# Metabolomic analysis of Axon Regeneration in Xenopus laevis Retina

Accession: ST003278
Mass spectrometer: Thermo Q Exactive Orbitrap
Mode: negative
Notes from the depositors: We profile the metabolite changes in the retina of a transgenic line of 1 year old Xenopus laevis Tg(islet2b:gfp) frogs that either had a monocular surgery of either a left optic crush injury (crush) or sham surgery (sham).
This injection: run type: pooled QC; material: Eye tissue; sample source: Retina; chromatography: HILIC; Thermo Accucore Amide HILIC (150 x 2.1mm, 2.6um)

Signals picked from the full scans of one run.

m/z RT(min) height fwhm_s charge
134.8649 10.92 9.9e3 4 -
112.9844 11.02 8.9e4 4 -
80.9735 11.02 4.6e4 5 -
119.0338 11.02 2.4e4 4 -
174.9552 11.02 2.0e4 6 -
82.9706 11.02 1.7e4 7 -
132.8667 11.02 1.7e4 4 -
172.0871 11.02 1.5e4 6 -
180.9722 11.02 1.1e4 4 -
134.8637 11.02 1.1e4 6 -
127.0001 11.02 8.9e3 4 -
208.0641 11.02 8.8e3 6 -
134.8647 11.02 7.3e3 5 -
128.9584 11.02 5.1e3 6 -
105.0181 11.16 4.9e4 4 -
80.9735 11.16 3.4e4 4 -
174.9552 11.16 3.2e4 5 -
204.9435 11.16 3.2e4 10 -
172.0871 11.16 2.8e4 4 -
134.8638 11.16 2.1e4 4 -
119.0338 11.16 2.1e4 4 -
180.9723 11.16 1.8e4 4 -
134.8649 11.16 1.6e4 4 -
127.0001 11.16 1.6e4 4 -
82.9706 11.16 1.2e4 6 -
208.0641 11.16 1.0e4 5 -
102.9556 11.16 9.5e3 10 -
421.2266 11.16 8.0e3 7 -
235.0833 11.16 7.7e3 5 -
248.9602 11.16 6.9e3 5 -
105.0180 11.26 3.9e4 5 -
119.0338 11.26 1.2e4 5 -
172.0871 11.26 1.2e4 4 -
164.8352 11.26 1.1e4 4 -
160.8410 11.35 7.5e4 4 -
162.8381 11.35 7.3e4 4 -
112.9844 11.35 6.4e4 4 -
132.8667 11.35 3.4e4 4 -
164.8351 11.35 2.1e4 4 -
134.8638 11.35 2.0e4 8 -
174.9552 11.35 1.5e4 5 -
127.0001 11.35 8.6e3 4 -
136.8618 11.35 7.9e3 4 -
105.0180 11.44 4.0e4 5 -
80.9735 11.44 1.9e4 4 -
112.9844 11.49 1.0e5 5 -
132.8667 11.49 4.7e4 4 -
172.0871 11.49 3.9e4 4 1
190.9277 11.49 2.4e4 6 -
105.0181 11.49 2.3e4 4 -
170.8699 11.49 2.1e4 8 -
174.9552 11.49 2.1e4 4 -
204.9435 11.49 2.1e4 6 -
180.9722 11.49 2.0e4 4 -
119.0338 11.49 2.0e4 4 -
134.8649 11.49 1.9e4 4 -
188.9710 11.49 1.5e4 5 -
127.0001 11.49 1.4e4 4 -
158.8457 11.49 1.3e4 5 -
136.8620 11.49 1.2e4 4 -
180.8989 11.49 1.0e4 5 -
195.8106 11.49 9.0e3 4 -
128.9584 11.49 7.8e3 5 -
248.9603 11.49 6.5e3 5 -
102.9555 11.49 5.9e3 4 -
421.2266 11.49 5.7e3 7 -
210.0612 11.49 5.6e3 4 -
189.9309 11.49 5.6e3 9 -
166.8322 11.49 5.5e3 7 -
161.8415 11.49 5.4e3 5 -
129.9746 11.49 5.0e3 5 -
164.9263 11.49 4.6e3 6 -
91.0023 11.60 9.4e4 3 -
132.8667 11.61 6.7e4 5 -
127.0001 11.61 2.4e4 5 -
170.8700 11.61 2.4e4 3 -
187.8603 11.61 2.3e4 12 -
174.9552 11.61 2.2e4 5 -
204.9435 11.61 2.2e4 4 -
180.8989 11.61 1.4e4 5 -
188.9710 11.61 1.3e4 8 -
248.9603 11.61 1.2e4 5 -
128.9584 11.61 1.2e4 4 -
194.9880 11.61 7.2e3 5 -
129.9747 11.61 6.9e3 6 -
119.9458 11.61 4.7e3 8 -
105.0181 11.63 3.3e4 3 -
189.8573 11.63 1.2e4 12 -
102.9555 11.63 1.0e4 4 -
84.9498 11.63 9.5e3 4 -
105.9592 11.63 4.6e3 12 -
134.8638 11.67 5.3e4 14 -
208.9340 11.67 2.1e4 4 -
161.8414 11.67 2.1e4 6 -
159.8442 11.67 1.4e4 4 -
163.8385 11.67 1.1e4 7 -
210.9311 11.67 6.2e3 7 -
82.9528 11.70 5.7e4 3 -
80.9735 11.70 5.3e4 4 -
84.9498 11.70 1.8e4 4 -
